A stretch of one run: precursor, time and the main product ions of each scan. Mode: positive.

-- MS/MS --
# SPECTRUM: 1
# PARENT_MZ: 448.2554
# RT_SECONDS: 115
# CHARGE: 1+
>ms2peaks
99.0469 [0.15]
113.0776 [0.14]
123.0434 [0.20]
157.0650 [0.16]
169.0394 [0.29]
318.2188 [0.31]
371.1889 [0.16]
413.2474 [0.37]
430.3646 [0.24]
431.1827 [1.00]

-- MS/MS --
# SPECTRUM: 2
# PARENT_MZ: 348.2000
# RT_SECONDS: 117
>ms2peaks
113.0043 [0.10]
123.0862 [0.07]
157.1536 [0.13]
169.1089 [0.14]
229.2013 [0.08]
285.2332 [0.10]
288.1124 [0.11]
313.2607 [0.35]
330.2190 [0.37]
331.1411 [1.00]

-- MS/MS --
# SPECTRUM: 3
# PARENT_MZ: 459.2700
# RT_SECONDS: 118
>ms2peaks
253.1582 [0.23]
255.1875 [0.31]
269.1095 [0.34]
329.1497 [0.48]
371.1784 [0.33]
399.2242 [0.25]
403.1642 [0.31]
424.2554 [0.29]
441.1560 [0.87]
442.2537 [1.00]

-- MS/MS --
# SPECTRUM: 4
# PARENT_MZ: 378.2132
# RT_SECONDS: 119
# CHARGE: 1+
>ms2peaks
111.0071 [0.24]
113.0435 [0.29]
115.1345 [0.35]
123.1033 [0.36]
141.0599 [0.23]
157.0817 [0.56]
318.3006 [0.29]
343.2726 [0.21]
360.2627 [0.71]
361.1825 [1.00]

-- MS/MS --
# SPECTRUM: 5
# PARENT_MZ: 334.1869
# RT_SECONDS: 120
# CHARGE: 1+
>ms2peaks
99.0904 [0.17]
101.0762 [0.27]
109.0778 [0.16]
113.0957 [0.24]
149.0452 [0.17]
157.0685 [0.21]
169.0878 [0.34]
171.1319 [0.29]
316.2305 [0.52]
317.2492 [1.00]

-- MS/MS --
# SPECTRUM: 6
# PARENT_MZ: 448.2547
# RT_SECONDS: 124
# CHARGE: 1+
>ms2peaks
99.0548 [0.17]
115.0529 [0.14]
123.1267 [0.12]
157.0771 [0.15]
169.0871 [0.25]
318.2258 [0.31]
403.2902 [0.11]
413.1590 [0.35]
430.3438 [0.27]
431.2610 [1.00]

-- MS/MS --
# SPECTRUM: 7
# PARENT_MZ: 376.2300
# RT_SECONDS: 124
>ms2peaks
97.1171 [0.09]
99.0393 [0.40]
113.0273 [0.10]
157.0353 [0.54]
169.1115 [0.11]
299.1577 [0.08]
330.9625 [0.11]
341.2812 [0.39]
358.2825 [0.17]
359.1668 [1.00]

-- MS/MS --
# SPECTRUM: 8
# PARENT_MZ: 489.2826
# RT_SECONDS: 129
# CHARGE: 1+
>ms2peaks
359.1997 [0.25]
391.0934 [0.17]
401.2717 [0.27]
429.0146 [0.24]
431.4137 [0.15]
454.3025 [0.19]
471.1952 [1.00]
472.2607 [0.93]
480.7307 [0.68]
489.2835 [0.62]

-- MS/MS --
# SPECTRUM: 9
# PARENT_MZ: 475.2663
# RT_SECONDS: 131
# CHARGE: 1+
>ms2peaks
113.1131 [0.05]
123.0502 [0.07]
157.1867 [0.05]
346.2375 [0.10]
399.2677 [0.09]
401.3266 [0.05]
441.2834 [0.21]
457.3768 [0.06]
458.4255 [0.14]
459.2879 [1.00]

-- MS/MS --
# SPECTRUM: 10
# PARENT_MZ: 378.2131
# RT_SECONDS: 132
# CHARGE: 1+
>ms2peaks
97.0598 [0.33]
99.0364 [0.58]
101.1031 [0.29]
113.1056 [0.30]
115.0244 [0.38]
141.1227 [0.27]
157.0556 [0.45]
343.1114 [0.25]
360.1533 [0.66]
361.1767 [1.00]

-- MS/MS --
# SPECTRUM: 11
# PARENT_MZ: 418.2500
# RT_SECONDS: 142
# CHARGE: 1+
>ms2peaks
99.0890 [0.10]
113.0776 [0.07]
123.1480 [0.07]
157.0702 [0.09]
341.1744 [0.15]
355.1810 [0.10]
373.2496 [0.11]
383.2723 [0.27]
400.4058 [0.17]
401.2295 [1.00]

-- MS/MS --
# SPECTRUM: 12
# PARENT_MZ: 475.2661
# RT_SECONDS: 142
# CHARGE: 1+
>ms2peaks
123.0967 [0.06]
157.0854 [0.07]
346.2060 [0.07]
399.2951 [0.10]
413.3111 [0.05]
416.3264 [0.04]
441.2648 [0.18]
457.4582 [0.10]
458.4507 [0.14]
459.3014 [1.00]

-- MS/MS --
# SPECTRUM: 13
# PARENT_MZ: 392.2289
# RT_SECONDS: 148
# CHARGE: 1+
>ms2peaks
97.0210 [0.22]
99.0544 [0.28]
113.0762 [0.37]
115.0101 [0.16]
157.0782 [0.29]
329.1614 [0.17]
341.2693 [0.16]
357.2580 [0.46]
374.3983 [0.64]
375.2189 [1.00]

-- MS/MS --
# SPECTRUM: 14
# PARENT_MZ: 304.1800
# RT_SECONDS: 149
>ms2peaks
97.1102 [0.06]
99.1245 [0.12]
113.0833 [0.07]
123.1088 [0.04]
157.1124 [0.04]
169.0327 [0.06]
185.1276 [0.04]
227.1767 [0.09]
269.0918 [0.13]
287.1293 [1.00]

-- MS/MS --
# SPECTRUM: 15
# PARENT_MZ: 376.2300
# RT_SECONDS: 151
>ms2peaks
97.0555 [0.14]
99.0366 [0.42]
113.0185 [0.10]
115.1285 [0.08]
123.1184 [0.08]
157.0220 [0.66]
169.0851 [0.11]
341.2098 [0.38]
358.4071 [0.20]
359.2034 [1.00]

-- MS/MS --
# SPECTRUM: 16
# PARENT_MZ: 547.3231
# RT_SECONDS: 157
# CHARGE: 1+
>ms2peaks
417.2637 [0.51]
459.3440 [0.25]
465.1722 [0.35]
487.2143 [0.80]
489.2758 [0.27]
503.3572 [0.25]
512.2751 [0.28]
528.7669 [0.58]
529.4951 [1.00]
530.3473 [0.67]

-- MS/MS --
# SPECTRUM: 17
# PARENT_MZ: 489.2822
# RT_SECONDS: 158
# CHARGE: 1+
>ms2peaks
359.2572 [0.19]
401.1667 [0.39]
407.1007 [0.23]
429.1135 [0.33]
431.1658 [0.18]
445.0913 [0.13]
454.3148 [0.21]
471.2926 [0.95]
472.3493 [0.71]
480.8242 [1.00]

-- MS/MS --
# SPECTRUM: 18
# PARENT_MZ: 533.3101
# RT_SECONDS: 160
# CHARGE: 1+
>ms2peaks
403.1837 [0.27]
445.1971 [0.20]
473.1690 [0.55]
475.1865 [0.26]
489.2827 [0.17]
498.2580 [0.24]
515.2193 [0.60]
516.2969 [0.51]
521.7570 [0.24]
524.8574 [1.00]

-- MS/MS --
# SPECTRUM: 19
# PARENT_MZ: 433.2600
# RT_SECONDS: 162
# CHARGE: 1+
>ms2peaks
321.0587 [0.13]
322.8556 [0.12]
335.2110 [0.07]
345.1775 [0.07]
351.1242 [0.08]
373.1458 [0.21]
375.2625 [0.09]
389.1890 [0.10]
415.2216 [0.59]
416.2556 [1.00]

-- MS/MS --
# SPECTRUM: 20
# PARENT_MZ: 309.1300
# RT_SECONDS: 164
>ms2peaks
123.1105 [0.18]
179.1059 [0.18]
193.1521 [0.14]
209.0793 [0.12]
221.1273 [0.20]
249.1355 [0.36]
251.0403 [0.27]
263.0969 [0.19]
273.1448 [0.16]
291.1684 [1.00]

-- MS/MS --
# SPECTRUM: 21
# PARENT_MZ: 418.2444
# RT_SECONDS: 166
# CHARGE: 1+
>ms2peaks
275.1723 [0.15]
289.2971 [0.15]
331.2077 [0.19]
359.2291 [0.33]
361.2928 [0.18]
375.2097 [0.15]
383.3663 [0.15]
384.2930 [0.15]
401.1747 [1.00]
402.2939 [0.53]

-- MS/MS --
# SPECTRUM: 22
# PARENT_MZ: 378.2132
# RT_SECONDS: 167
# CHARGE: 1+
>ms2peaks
97.0390 [0.26]
99.0301 [0.45]
113.1223 [0.29]
115.1122 [0.28]
141.1366 [0.24]
157.0715 [0.40]
248.1160 [0.29]
343.1371 [0.33]
360.1508 [0.68]
361.1762 [1.00]

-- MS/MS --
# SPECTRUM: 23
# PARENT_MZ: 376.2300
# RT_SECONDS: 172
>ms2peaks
97.0480 [0.12]
99.0326 [0.31]
113.0954 [0.11]
123.0924 [0.09]
157.0464 [0.43]
169.0757 [0.08]
331.2598 [0.08]
341.1060 [0.52]
358.3373 [0.24]
359.1780 [1.00]

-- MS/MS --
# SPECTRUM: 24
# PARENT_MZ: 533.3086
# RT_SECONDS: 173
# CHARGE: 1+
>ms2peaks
403.2439 [0.25]
445.3093 [0.25]
473.2011 [0.53]
475.2703 [0.27]
498.3012 [0.30]
515.2661 [1.00]
516.2824 [0.62]
522.0275 [0.24]
524.8629 [0.88]
533.3051 [0.57]

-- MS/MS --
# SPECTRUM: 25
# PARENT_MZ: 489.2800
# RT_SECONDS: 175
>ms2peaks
283.1870 [0.19]
359.1477 [0.18]
401.2770 [0.17]
429.2820 [0.25]
431.1725 [0.20]
454.2733 [0.24]
471.1306 [1.00]
472.2019 [0.98]
477.7267 [0.15]
480.8011 [0.74]

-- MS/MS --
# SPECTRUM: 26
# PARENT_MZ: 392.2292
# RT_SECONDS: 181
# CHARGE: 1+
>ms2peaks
97.0429 [0.18]
99.0800 [0.23]
113.0503 [0.32]
115.0808 [0.16]
149.0817 [0.14]
157.0808 [0.21]
329.0152 [0.16]
357.0919 [0.50]
374.3790 [0.57]
375.2413 [1.00]

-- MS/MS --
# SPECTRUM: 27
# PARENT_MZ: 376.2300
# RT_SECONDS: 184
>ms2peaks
97.0899 [0.10]
99.0317 [0.35]
113.0617 [0.09]
115.0685 [0.07]
157.0379 [0.53]
169.0878 [0.09]
299.1540 [0.08]
341.1550 [0.47]
358.3966 [0.21]
359.2056 [1.00]

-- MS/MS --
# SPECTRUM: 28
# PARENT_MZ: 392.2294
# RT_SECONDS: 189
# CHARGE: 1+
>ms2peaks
97.1258 [0.17]
98.9946 [0.29]
113.0823 [0.26]
123.1028 [0.16]
149.0847 [0.15]
156.9984 [0.29]
347.3118 [0.14]
357.2253 [0.41]
374.2627 [0.55]
375.1958 [1.00]

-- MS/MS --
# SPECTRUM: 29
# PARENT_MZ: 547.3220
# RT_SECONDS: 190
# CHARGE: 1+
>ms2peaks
417.1728 [0.33]
448.9992 [0.23]
459.2336 [0.20]
470.1474 [0.20]
487.1464 [0.44]
489.1094 [0.26]
512.3032 [0.43]
528.6859 [0.44]
529.4229 [1.00]
530.2625 [0.70]

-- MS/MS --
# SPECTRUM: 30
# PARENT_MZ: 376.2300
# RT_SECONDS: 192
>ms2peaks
97.0986 [0.13]
99.0659 [0.38]
113.1155 [0.09]
115.0604 [0.08]
157.0076 [0.50]
169.0903 [0.10]
299.1032 [0.08]
313.1857 [0.08]
341.0833 [0.42]
359.2172 [1.00]

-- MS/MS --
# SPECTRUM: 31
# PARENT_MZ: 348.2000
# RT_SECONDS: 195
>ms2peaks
97.0797 [0.06]
99.1143 [0.06]
113.0358 [0.11]
169.1848 [0.11]
185.1251 [0.06]
285.1783 [0.10]
303.2251 [0.08]
313.1691 [0.33]
330.3139 [0.29]
331.1669 [1.00]

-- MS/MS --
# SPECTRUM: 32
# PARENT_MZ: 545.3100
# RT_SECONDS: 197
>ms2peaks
415.1630 [0.28]
447.1569 [0.24]
457.2641 [0.25]
485.2519 [0.30]
487.1894 [0.32]
499.3907 [0.27]
509.4651 [0.34]
510.2869 [0.43]
527.2990 [1.00]
528.3256 [0.92]

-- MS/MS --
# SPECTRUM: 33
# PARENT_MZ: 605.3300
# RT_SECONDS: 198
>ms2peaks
289.1068 [0.24]
475.2353 [0.56]
507.0602 [0.25]
545.2892 [0.38]
547.4020 [0.22]
561.3357 [0.26]
570.3592 [0.38]
586.5626 [0.33]
587.3311 [1.00]
588.3384 [0.43]

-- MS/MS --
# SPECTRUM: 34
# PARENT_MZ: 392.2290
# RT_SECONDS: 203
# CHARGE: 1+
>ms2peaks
97.0519 [0.23]
99.0392 [0.25]
113.0135 [0.36]
115.1387 [0.13]
157.0785 [0.32]
262.2452 [0.14]
329.2590 [0.19]
357.3382 [0.41]
374.3419 [0.54]
375.2071 [1.00]

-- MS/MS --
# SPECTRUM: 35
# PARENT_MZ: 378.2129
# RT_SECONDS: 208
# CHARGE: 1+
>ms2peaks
97.0671 [0.37]
99.0714 [0.62]
113.1293 [0.40]
115.0838 [0.36]
141.0467 [0.30]
157.0660 [0.42]
248.2022 [0.27]
343.1851 [0.40]
360.1989 [0.66]
361.1502 [1.00]

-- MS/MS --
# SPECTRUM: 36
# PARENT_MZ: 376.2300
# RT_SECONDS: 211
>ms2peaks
97.0879 [0.10]
99.0055 [0.35]
113.0156 [0.10]
157.0493 [0.54]
169.0804 [0.07]
299.1306 [0.07]
331.1189 [0.07]
341.1096 [0.42]
358.3727 [0.23]
359.1762 [1.00]

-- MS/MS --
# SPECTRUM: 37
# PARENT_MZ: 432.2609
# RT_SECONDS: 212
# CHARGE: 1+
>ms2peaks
123.0777 [0.08]
345.2242 [0.09]
373.1796 [0.18]
375.2010 [0.10]
387.4056 [0.09]
389.3596 [0.08]
397.4283 [0.10]
398.3224 [0.19]
415.3050 [0.85]
416.2391 [1.00]

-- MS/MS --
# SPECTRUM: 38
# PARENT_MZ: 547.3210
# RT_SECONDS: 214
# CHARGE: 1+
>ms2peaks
417.3054 [0.53]
448.9921 [0.20]
459.3191 [0.17]
487.1422 [0.43]
489.2923 [0.29]
503.3819 [0.16]
512.3495 [0.35]
528.7847 [0.51]
529.4799 [1.00]
530.3742 [0.82]

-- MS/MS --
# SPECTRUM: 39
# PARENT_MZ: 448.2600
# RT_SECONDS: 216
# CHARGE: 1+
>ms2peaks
99.0392 [0.15]
113.0406 [0.15]
115.1319 [0.18]
123.0781 [0.14]
169.0683 [0.25]
318.1833 [0.31]
403.3377 [0.14]
413.2147 [0.34]
430.4501 [0.25]
431.2768 [1.00]

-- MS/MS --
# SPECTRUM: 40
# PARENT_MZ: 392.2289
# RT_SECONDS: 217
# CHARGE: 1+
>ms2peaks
99.0340 [0.23]
113.1109 [0.30]
115.1550 [0.15]
148.9808 [0.15]
157.1202 [0.29]
329.2850 [0.15]
332.2695 [0.15]
357.2485 [0.44]
374.3080 [0.55]
375.2254 [1.00]

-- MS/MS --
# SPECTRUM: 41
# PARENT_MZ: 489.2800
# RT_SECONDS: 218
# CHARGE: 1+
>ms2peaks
255.1631 [0.15]
359.2543 [0.18]
429.1487 [0.28]
431.3430 [0.13]
445.3582 [0.12]
453.3758 [0.15]
454.3594 [0.21]
471.3439 [1.00]
472.2731 [0.87]
480.9138 [0.64]

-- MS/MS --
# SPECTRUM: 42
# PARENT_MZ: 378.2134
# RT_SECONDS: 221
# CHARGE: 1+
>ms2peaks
97.0905 [0.33]
99.0169 [0.75]
101.0318 [0.35]
113.0322 [0.41]
115.0169 [0.40]
141.1348 [0.35]
157.0808 [0.64]
343.1855 [0.33]
360.0483 [0.73]
361.1370 [1.00]

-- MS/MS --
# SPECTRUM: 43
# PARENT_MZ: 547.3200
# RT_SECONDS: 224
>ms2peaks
359.2691 [0.22]
417.3434 [0.51]
449.2163 [0.29]
459.2397 [0.29]
487.1239 [0.49]
489.2760 [0.24]
512.3218 [0.47]
528.6500 [0.34]
529.3312 [1.00]
530.2638 [0.90]

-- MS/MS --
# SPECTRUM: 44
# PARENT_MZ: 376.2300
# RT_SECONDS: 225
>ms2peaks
97.0635 [0.12]
99.0473 [0.42]
113.0517 [0.08]
157.0534 [0.59]
169.1779 [0.11]
171.0853 [0.07]
299.1570 [0.08]
341.1020 [0.40]
358.3510 [0.18]
359.2126 [1.00]

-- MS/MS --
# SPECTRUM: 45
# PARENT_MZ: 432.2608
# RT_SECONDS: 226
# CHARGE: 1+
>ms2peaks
303.2483 [0.08]
345.3076 [0.09]
373.2164 [0.15]
375.3206 [0.08]
389.1551 [0.08]
397.3740 [0.13]
398.2242 [0.14]
414.3773 [0.07]
415.2946 [0.59]
416.2356 [1.00]

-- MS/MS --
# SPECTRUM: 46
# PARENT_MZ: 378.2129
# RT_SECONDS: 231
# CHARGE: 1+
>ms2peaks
97.0247 [0.30]
99.0365 [0.56]
101.0605 [0.22]
113.0132 [0.37]
115.1550 [0.32]
141.0818 [0.28]
157.1298 [0.46]
248.1521 [0.21]
360.2900 [0.55]
361.1795 [1.00]

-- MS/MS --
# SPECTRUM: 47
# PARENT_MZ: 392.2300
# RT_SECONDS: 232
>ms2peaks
97.1142 [0.23]
99.0098 [0.25]
113.0574 [0.30]
127.0535 [0.15]
148.9997 [0.13]
157.0374 [0.29]
329.2052 [0.18]
357.2207 [0.39]
374.2285 [0.51]
375.1680 [1.00]

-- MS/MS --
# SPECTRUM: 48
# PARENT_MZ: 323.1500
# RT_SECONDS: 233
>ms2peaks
123.1527 [0.11]
193.2224 [0.10]
209.0544 [0.14]
223.0654 [0.09]
235.2270 [0.13]
263.1436 [0.32]
265.2092 [0.14]
277.2718 [0.21]
287.2283 [0.16]
305.1997 [1.00]

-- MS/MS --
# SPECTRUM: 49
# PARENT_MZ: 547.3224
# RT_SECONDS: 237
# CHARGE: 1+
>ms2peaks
417.3065 [0.46]
459.1984 [0.17]
487.2595 [0.36]
489.2979 [0.23]
503.5975 [0.16]
511.3596 [0.19]
512.3583 [0.40]
528.7330 [0.28]
529.5106 [1.00]
530.4443 [0.66]

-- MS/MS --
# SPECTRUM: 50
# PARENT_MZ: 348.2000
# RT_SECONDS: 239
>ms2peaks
97.1304 [0.07]
99.0188 [0.07]
113.0873 [0.11]
157.1393 [0.08]
169.1555 [0.06]
229.1599 [0.05]
304.2269 [0.05]
313.0527 [0.31]
330.2164 [0.29]
331.1548 [1.00]

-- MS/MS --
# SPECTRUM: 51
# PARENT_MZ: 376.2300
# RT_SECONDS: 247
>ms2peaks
97.0906 [0.10]
99.0331 [0.33]
113.1306 [0.09]
157.0443 [0.54]
169.0885 [0.09]
299.0963 [0.09]
316.2362 [0.08]
341.2030 [0.40]
358.3121 [0.18]
359.2115 [1.00]

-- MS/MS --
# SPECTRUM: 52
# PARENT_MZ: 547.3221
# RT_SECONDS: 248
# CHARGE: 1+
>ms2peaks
417.2654 [0.42]
449.1982 [0.14]
459.4294 [0.21]
487.3060 [0.26]
489.4261 [0.19]
511.4751 [0.11]
512.4079 [0.30]
528.6876 [0.35]
529.4449 [1.00]
530.3025 [0.62]

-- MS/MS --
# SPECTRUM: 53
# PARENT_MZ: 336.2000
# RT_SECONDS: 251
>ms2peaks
97.1111 [0.14]
113.0714 [0.12]
115.1187 [0.15]
122.8794 [0.17]
222.2230 [0.11]
276.1085 [0.15]
278.2395 [0.15]
301.1500 [0.14]
318.2107 [1.00]
319.1334 [0.65]

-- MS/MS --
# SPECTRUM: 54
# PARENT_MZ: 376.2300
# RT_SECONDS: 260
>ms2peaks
97.1301 [0.15]
99.0783 [0.40]
111.0416 [0.06]
113.0530 [0.10]
115.0225 [0.07]
157.0471 [0.55]
299.1894 [0.09]
313.2049 [0.07]
341.2147 [0.37]
359.1974 [1.00]

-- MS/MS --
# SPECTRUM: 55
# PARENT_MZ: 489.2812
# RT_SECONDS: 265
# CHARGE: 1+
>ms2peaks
359.1952 [0.12]
401.2012 [0.18]
429.2238 [0.24]
431.3929 [0.13]
443.3952 [0.16]
453.3445 [0.11]
454.2552 [0.31]
471.3260 [1.00]
472.3203 [0.71]
480.8554 [0.66]

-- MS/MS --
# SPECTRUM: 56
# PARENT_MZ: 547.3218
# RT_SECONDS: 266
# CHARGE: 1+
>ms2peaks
417.3304 [0.46]
459.3889 [0.23]
487.3531 [0.26]
489.2386 [0.35]
511.3707 [0.18]
512.3162 [0.39]
528.6121 [0.41]
529.4355 [1.00]
530.3828 [0.80]
538.4462 [0.18]

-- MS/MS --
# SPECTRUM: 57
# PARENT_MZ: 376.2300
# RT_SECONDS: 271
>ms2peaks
97.0746 [0.12]
99.0302 [0.37]
113.0297 [0.10]
123.0172 [0.07]
157.0704 [0.51]
169.1824 [0.07]
299.1386 [0.09]
341.1628 [0.51]
358.3763 [0.21]
359.1909 [1.00]

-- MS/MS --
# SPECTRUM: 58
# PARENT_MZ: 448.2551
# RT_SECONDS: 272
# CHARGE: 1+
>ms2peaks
99.0710 [0.18]
115.0342 [0.14]
123.1240 [0.15]
157.0491 [0.15]
169.0585 [0.24]
318.2149 [0.33]
371.1642 [0.14]
413.1108 [0.40]
430.4723 [0.32]
431.2343 [1.00]

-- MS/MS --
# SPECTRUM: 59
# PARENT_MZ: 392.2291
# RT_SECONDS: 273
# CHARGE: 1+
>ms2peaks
97.1195 [0.17]
113.0234 [0.23]
115.0837 [0.14]
149.1009 [0.13]
157.0159 [0.24]
329.2092 [0.14]
357.1122 [0.39]
373.2689 [0.19]
374.2910 [0.49]
375.1989 [1.00]

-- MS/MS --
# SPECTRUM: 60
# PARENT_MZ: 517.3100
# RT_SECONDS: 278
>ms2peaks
255.1561 [0.16]
385.2583 [0.19]
387.2621 [0.25]
429.2458 [0.23]
457.3988 [0.22]
459.3330 [0.23]
482.2764 [0.41]
499.3118 [1.00]
500.4322 [0.79]
508.9683 [0.19]

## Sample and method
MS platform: LTQ Velos ETD
Study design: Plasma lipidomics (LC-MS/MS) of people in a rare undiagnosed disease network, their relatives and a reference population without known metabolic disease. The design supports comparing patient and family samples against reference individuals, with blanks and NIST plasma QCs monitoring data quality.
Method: LC-MS/MS lipidomics positive mode
Run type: blank
Project: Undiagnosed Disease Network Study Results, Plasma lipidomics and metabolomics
